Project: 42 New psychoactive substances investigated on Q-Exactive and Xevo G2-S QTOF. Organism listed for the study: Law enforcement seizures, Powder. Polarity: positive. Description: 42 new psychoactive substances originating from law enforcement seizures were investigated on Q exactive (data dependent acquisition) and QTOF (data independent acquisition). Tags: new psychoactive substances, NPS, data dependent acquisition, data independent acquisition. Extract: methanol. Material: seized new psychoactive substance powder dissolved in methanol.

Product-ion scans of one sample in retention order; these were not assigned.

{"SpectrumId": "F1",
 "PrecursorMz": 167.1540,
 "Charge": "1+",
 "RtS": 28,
 "MZ": [84.9604,167.1543,102.9707,142.9670,120.9810],
 "I": [999,737,160,79,34]}

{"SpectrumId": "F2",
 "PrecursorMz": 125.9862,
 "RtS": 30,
 "MZ": [124.0872,84.9603,102.9708,84.0568,81.0710,120.9820,109.0772,81.0461,83.0616,109.0660,124.0412],
 "I": [999,752,170,73,69,47,44,42,39,36,31]}

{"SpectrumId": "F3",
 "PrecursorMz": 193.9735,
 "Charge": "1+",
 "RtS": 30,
 "MZ": [128.0194,130.0168,129.0221,100.0248,146.0298,86.9933,105.0037,110.0102,113.9640,171.0378,102.0225,89.0612,148.0293,169.0421],
 "I": [999,360,307,214,189,146,138,110,103,92,89,82,80,69]}

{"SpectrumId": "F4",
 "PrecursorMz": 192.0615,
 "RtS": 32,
 "MZ": [128.0194,146.0298,100.0248,129.0206,110.0104,130.0186,82.0145,86.9943,105.0049,169.0423,118.0352,166.9838,151.0374,147.0314],
 "I": [999,206,161,155,122,115,67,65,64,51,50,45,35,34]}

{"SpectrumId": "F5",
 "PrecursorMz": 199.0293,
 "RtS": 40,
 "MZ": [125.0027,106.9924,158.0029,74.0972,176.0134,128.9510,100.0761,97.0081,146.9615,174.9849,78.9984,158.9633,135.9467,153.9579],
 "I": [999,523,461,344,269,152,128,109,91,81,78,60,55,47]}

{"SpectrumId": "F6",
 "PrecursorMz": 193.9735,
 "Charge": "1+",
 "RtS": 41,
 "MZ": [128.0194,130.0184,129.0222,100.0248,146.0298,105.0037,86.9942,110.0089,148.0293,82.0144,89.0602,102.0224,147.0309,118.0365],
 "I": [999,355,292,220,209,130,123,108,97,87,81,78,71,67]}

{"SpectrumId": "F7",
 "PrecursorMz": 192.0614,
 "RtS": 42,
 "MZ": [128.0193,146.0298,129.0222,100.0248,110.0103,130.0184,86.9942,105.0036,82.0145,151.0353,118.0352,68.9836,59.0500,147.0330],
 "I": [999,215,153,138,136,109,74,67,62,45,34,33,32,32]}

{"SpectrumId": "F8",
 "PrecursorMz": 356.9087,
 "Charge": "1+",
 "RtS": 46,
 "MZ": [90.9772,220.9348,288.9217,92.1188],
 "I": [999,441,265,43]}

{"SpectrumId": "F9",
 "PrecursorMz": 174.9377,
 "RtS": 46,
 "MZ": [173.0810,125.0026,106.9934,149.0247,109.1023,97.0661,97.0089,70.0664,139.0765,150.1789,158.0045,157.0877,159.0781,152.9736],
 "I": [999,374,132,119,65,62,51,45,42,41,41,40,38,31]}

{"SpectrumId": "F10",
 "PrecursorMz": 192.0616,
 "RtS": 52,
 "MZ": [128.0194,146.0298,100.0248,129.0204,110.0090,130.0167,59.0500,86.9942,105.0038,166.9816,82.0145,118.0354,151.0354,147.0330],
 "I": [999,239,163,145,119,113,83,73,70,52,50,49,39,32]}

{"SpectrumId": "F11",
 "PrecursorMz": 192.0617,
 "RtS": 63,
 "MZ": [128.0194,146.0298,129.0222,100.0248,130.0184,110.0090,59.0500,86.9933,105.0037,118.0365,166.9817,82.0143,147.0328,151.0362],
 "I": [999,247,173,149,120,113,76,75,71,56,53,51,37,37]}

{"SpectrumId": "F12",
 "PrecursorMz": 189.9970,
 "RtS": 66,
 "MZ": [128.0194,166.9815,146.0299,164.9833,100.0248,110.0103,149.0235,86.9944,124.9600,105.0050,169.0419,122.9631,82.0153,151.0370],
 "I": [999,302,239,189,151,100,72,66,63,57,48,45,45,42]}

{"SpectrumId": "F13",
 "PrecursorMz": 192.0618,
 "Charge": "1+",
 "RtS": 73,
 "MZ": [128.0194,146.0298,100.0248,129.0222,110.0091,105.0049,130.0185,86.9943,59.0500,82.0153,118.0352,151.0365,68.9837,166.9817],
 "I": [999,206,205,156,115,111,110,85,74,71,69,44,38,37]}

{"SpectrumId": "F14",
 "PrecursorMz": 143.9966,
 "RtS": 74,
 "MZ": [121.9664,84.9604,62.9299,79.0186,88.0238,103.9572,120.0253,102.9719,59.0613],
 "I": [999,146,133,131,106,65,61,31,31]}

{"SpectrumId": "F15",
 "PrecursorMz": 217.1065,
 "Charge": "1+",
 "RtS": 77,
 "MZ": [217.1057,155.0703,173.0810,111.0456,215.1282,83.0505,101.0605,199.0985,111.0383,55.0555,129.0555,89.0613,92.9506,181.1245],
 "I": [999,679,606,460,282,235,178,106,99,92,82,67,61,51]}

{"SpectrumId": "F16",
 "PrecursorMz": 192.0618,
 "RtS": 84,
 "MZ": [128.0193,146.0297,129.0221,100.0248,130.0185,110.0103,59.0500,86.9943,105.0048,118.0352,151.0359,82.0153,166.9813,147.0313],
 "I": [999,219,147,130,114,109,89,63,62,54,47,44,41,38]}

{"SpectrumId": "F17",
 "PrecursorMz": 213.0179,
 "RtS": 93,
 "MZ": [84.9603,88.9531,143.9968,88.0771,125.9878,147.9900,102.9718,106.9644,129.9803,132.9042,89.0612,92.1196,170.9592,93.0714],
 "I": [999,599,417,299,223,204,133,66,56,48,39,38,37,37]}

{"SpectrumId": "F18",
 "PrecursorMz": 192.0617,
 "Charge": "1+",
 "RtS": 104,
 "MZ": [128.0194,100.0248,146.0298,129.0222,110.0090,130.0185,105.0049,86.9943,59.0500,82.0145,118.0353,166.9839,151.0356,68.9836],
 "I": [999,216,199,143,122,112,103,97,89,67,67,49,49,33]}

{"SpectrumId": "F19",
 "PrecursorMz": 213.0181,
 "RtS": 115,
 "MZ": [84.9604,88.9532,143.9989,88.0764,147.9918,106.9649,125.9880,102.9719,129.9808,120.9819,170.9592,162.0091,158.0283,95.0871],
 "I": [999,680,300,276,180,162,146,145,59,47,47,44,43,41]}

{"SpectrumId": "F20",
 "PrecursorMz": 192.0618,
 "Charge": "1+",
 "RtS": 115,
 "MZ": [128.0194,100.0249,146.0299,129.0220,110.0090,130.0185,86.9933,105.0037,59.0500,118.0366,82.0144,166.9814,68.9830,151.0361],
 "I": [999,191,190,157,121,108,98,97,86,63,53,45,37,37]}

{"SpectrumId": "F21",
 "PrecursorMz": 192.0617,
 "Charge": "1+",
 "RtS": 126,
 "MZ": [128.0194,100.0249,146.0299,129.0221,130.0169,110.0091,105.0037,86.9933,59.0500,82.0144,118.0354,68.9830,151.0359,147.0308],
 "I": [999,235,200,157,124,118,114,93,86,78,67,42,41,40]}

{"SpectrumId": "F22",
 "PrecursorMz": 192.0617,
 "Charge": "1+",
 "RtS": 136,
 "MZ": [128.0194,100.0248,146.0299,129.0221,110.0090,130.0168,105.0036,86.9943,82.0144,59.0500,118.0365,68.9830,151.0363,147.0330],
 "I": [999,244,225,167,133,132,126,113,82,75,66,57,45,45]}

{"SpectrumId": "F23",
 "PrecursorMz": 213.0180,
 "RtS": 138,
 "MZ": [84.9604,88.9532,143.9969,88.0772,147.9915,102.9718,125.9881,106.9644,129.9808,107.0865,132.9046,109.1028,162.0087],
 "I": [999,696,344,252,190,167,150,66,39,39,37,36,30]}

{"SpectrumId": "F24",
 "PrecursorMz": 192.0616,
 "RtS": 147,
 "MZ": [128.0194,146.0298,129.0221,100.0248,110.0090,130.0184,59.0500,86.9943,105.0037,118.0351,82.0144,151.0355,147.0310,166.9817],
 "I": [999,210,144,139,126,109,86,67,63,52,49,42,41,36]}

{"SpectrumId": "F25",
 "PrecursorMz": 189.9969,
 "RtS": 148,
 "MZ": [128.0194,166.9815,146.0298,164.9833,100.0249,110.0104,86.9943,124.9599,149.0233,105.0049,151.0358,82.0145,122.9631,118.0368],
 "I": [999,220,207,148,134,121,65,61,53,52,43,42,37,33]}

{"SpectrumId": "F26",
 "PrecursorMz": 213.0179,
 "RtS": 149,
 "MZ": [84.9603,88.9531,143.9968,88.0765,125.9865,147.9914,102.9718,106.9642,95.0507,95.0867,162.0086,177.1295,57.0712,129.9812],
 "I": [999,666,355,261,218,192,185,69,47,46,41,39,39,38]}

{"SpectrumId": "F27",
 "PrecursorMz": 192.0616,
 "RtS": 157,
 "MZ": [128.0194,146.0298,100.0248,129.0221,110.0090,130.0185,86.9943,105.0037,59.0500,151.0358,118.0352,166.9816,82.0153,147.0331],
 "I": [999,224,155,153,122,110,74,72,71,57,55,55,53,39]}

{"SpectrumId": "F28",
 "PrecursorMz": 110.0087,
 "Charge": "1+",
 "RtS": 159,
 "MZ": [108.0815,67.0554,81.0709,102.0800],
 "I": [999,221,181,147]}

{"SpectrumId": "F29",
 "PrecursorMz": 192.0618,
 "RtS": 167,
 "MZ": [128.0194,146.0297,100.0248,129.0204,110.0090,130.0184,59.0500,86.9942,105.0037,118.0364,82.0143,151.0357,147.0329,166.9815],
 "I": [999,233,160,159,119,118,75,68,64,59,57,54,40,38]}

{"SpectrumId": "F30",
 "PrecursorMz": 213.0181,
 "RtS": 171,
 "MZ": [84.9604,88.9532,143.9969,88.0763,102.9719,125.9883,147.9918,106.9650,129.9805,162.0091,195.1241,141.0020,95.0871,135.1182],
 "I": [999,805,370,286,163,160,141,125,103,48,46,45,45,42]}

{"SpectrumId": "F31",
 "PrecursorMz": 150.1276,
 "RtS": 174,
 "MZ": [128.0195,89.0603,150.1279,100.0249,146.0300,105.0037,118.0353,86.9934,129.0204,82.0146,134.0601,110.0092,68.9836,123.0154],
 "I": [999,550,442,409,255,237,189,141,128,103,103,100,71,53]}

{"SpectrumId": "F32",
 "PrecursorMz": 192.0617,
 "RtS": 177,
 "MZ": [128.0195,146.0299,129.0222,100.0249,130.0185,110.0090,59.0500,86.9943,105.0037,82.0145,151.0359,118.0356,147.0332],
 "I": [999,234,174,144,115,115,81,69,57,51,50,47,36]}

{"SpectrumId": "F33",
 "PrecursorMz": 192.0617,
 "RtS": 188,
 "MZ": [128.0194,146.0298,129.0223,100.0248,110.0104,130.0186,59.0500,86.9943,105.0038,151.0357,82.0145,118.0352,166.9839,147.0330],
 "I": [999,240,172,170,130,128,81,72,71,55,54,52,40,38]}

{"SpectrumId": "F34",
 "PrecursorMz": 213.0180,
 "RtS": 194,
 "MZ": [84.9604,88.9532,143.9970,88.0772,147.9898,102.9720,106.9645,125.9879,129.9809,92.1160,83.0867,102.9656],
 "I": [999,724,280,257,243,156,108,107,62,48,42,38]}

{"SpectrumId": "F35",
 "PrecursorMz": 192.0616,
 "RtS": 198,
 "MZ": [128.0194,146.0298,129.0223,100.0249,110.0103,130.0185,86.9943,59.0500,105.0049,118.0352,82.0145,151.0357,147.0311,166.9817],
 "I": [999,224,160,141,132,120,82,75,69,57,51,50,45,30]}

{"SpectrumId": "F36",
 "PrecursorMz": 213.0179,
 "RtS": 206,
 "MZ": [84.9603,88.9531,143.9986,88.0764,147.9898,125.9879,102.9719,106.9646,129.9805,95.0504,195.1246,132.9045,141.0010,109.1021],
 "I": [999,874,324,310,254,199,149,128,112,74,58,56,53,42]}

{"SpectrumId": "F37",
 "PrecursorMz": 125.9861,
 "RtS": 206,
 "MZ": [124.0871,84.9604,124.0778,81.0709,124.0406,106.0666,83.0618,58.0663,109.0775,99.0817,85.0662,109.0658],
 "I": [999,286,164,119,66,49,43,41,37,37,36,34]}

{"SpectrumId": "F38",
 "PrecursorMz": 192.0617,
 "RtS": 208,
 "MZ": [128.0194,146.0299,129.0221,100.0249,130.0185,110.0104,105.0038,86.9943,59.0500,151.0357,118.0353,82.0145,147.0332,166.9837],
 "I": [999,249,156,152,121,117,75,71,69,53,49,47,43,36]}

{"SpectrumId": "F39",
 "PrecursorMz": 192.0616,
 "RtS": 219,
 "MZ": [128.0193,146.0298,129.0221,100.0247,110.0090,130.0183,86.9942,105.0036,82.0143,59.0500,118.0352,151.0355,147.0312,166.9816],
 "I": [999,203,163,138,115,106,85,81,65,64,55,54,35,34]}

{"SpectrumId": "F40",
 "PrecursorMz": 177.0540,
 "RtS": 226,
 "MZ": [146.0600,118.0654,147.0443,147.0632,177.0546],
 "I": [999,181,143,122,64]}

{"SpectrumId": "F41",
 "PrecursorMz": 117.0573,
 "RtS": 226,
 "MZ": [117.0576,91.0548],
 "I": [999,725]}

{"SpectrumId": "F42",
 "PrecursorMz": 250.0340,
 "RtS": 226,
 "MZ": [146.0600,176.0706,194.0812,147.0632,118.0654,57.0708,177.0740,195.0847,177.0546,147.0443],
 "I": [999,653,645,107,98,88,82,80,65,58]}

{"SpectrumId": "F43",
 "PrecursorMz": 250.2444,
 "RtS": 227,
 "MZ": [146.0600,194.0812,176.0706,118.0654,147.0634,195.0845,57.0708,177.0740,147.0445,177.0547],
 "I": [999,689,676,112,103,96,91,87,72,60]}

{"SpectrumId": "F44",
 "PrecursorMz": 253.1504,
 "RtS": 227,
 "MZ": [147.0635,177.0741,195.0847,146.0600,251.1471,176.0706,194.0812,196.0865,178.0762,119.0687,148.0663,57.0707,118.0654,178.0581],
 "I": [999,730,678,619,514,309,260,167,143,130,128,114,96,67]}

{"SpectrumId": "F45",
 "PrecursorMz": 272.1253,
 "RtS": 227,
 "MZ": [272.1256,208.9574,90.9779,106.1137,57.0101,54.9278],
 "I": [999,26,20,15,12,12]}

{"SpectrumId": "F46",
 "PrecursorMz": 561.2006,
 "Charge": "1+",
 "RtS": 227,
 "MZ": [234.1125,330.0761,561.2027,332.0742,146.0602,312.0649,331.0798,235.1160,149.0599,84.0815,176.0707,314.0505,163.0776,234.0905],
 "I": [999,740,321,214,153,152,146,121,86,86,78,71,66,48]}

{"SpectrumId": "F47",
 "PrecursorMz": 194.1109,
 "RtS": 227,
 "MZ": [146.0599,176.0705,118.0653,147.0652,147.0444,177.0765,177.0559],
 "I": [999,395,183,104,93,53,45]}

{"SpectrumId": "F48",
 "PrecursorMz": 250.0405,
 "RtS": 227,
 "MZ": [146.0600,176.0706,194.0812,118.0653,147.0634,57.0707,177.0738,195.0847,147.0443,177.0546],
 "I": [999,674,659,113,92,92,85,83,65,63]}

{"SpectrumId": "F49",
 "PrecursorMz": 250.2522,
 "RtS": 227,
 "MZ": [146.0600,176.0706,194.0812,118.0653,147.0634,177.0739,57.0707,195.0845,147.0443,177.0547],
 "I": [999,653,638,105,99,88,82,78,65,60]}

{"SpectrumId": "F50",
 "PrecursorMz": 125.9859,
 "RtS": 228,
 "MZ": [124.0871,84.9604,81.0713,124.0783,102.9717,124.0411,79.0556,106.0235],
 "I": [999,977,245,144,88,42,41,39]}

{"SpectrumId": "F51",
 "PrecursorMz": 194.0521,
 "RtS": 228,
 "MZ": [146.0600,176.0706,118.0654,147.0653,147.0442,177.0553,177.0758],
 "I": [999,351,170,103,77,43,40]}

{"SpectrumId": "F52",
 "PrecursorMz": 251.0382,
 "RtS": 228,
 "MZ": [146.0599,194.0811,176.0705,118.0652,147.0634,195.0844,177.0738,57.0707,147.0445,177.0546],
 "I": [999,677,664,141,125,108,92,75,64,56]}

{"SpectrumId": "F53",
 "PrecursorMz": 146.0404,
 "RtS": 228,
 "MZ": [118.0654,119.0686,91.0549,121.9665,123.9645],
 "I": [999,90,77,75,66]}

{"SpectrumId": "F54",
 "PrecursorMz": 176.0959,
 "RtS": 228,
 "MZ": [146.0600,118.0653,147.0444,147.0635],
 "I": [999,173,116,96]}

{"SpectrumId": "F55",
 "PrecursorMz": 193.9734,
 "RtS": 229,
 "MZ": [146.0601,176.0707,118.0668,147.0634,147.0444,177.0555,177.0765,149.0603],
 "I": [999,381,174,105,79,46,43,33]}

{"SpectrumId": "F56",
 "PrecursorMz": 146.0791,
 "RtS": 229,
 "MZ": [118.0654,121.9664,123.9647,119.0689,91.0548,119.0508],
 "I": [999,189,133,92,56,31]}

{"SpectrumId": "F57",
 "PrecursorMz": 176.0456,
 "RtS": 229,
 "MZ": [146.0601,118.0655,147.0444,147.0655],
 "I": [999,182,99,91]}

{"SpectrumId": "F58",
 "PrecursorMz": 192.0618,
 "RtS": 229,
 "MZ": [146.0600,176.0705,128.0193,118.0653,147.0439,177.0546,146.0296],
 "I": [999,439,164,162,82,50,35]}

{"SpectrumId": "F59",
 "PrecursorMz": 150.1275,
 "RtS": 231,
 "MZ": [128.0194,150.1278,89.0603,100.0249,146.0318,105.0038,118.0366,86.9943,129.0221,110.0104,82.0145,134.0601,68.9836,91.0559],
 "I": [999,534,478,362,237,184,159,138,126,103,100,88,65,50]}

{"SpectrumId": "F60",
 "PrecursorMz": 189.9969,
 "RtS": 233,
 "MZ": [128.0194,146.0298,166.9815,164.9832,110.0104,100.0249,151.0360,105.0036,149.0234,86.9943,118.0354,124.9597,162.0551,122.9618],
 "I": [999,226,194,146,139,113,64,63,53,49,45,40,40,39]}
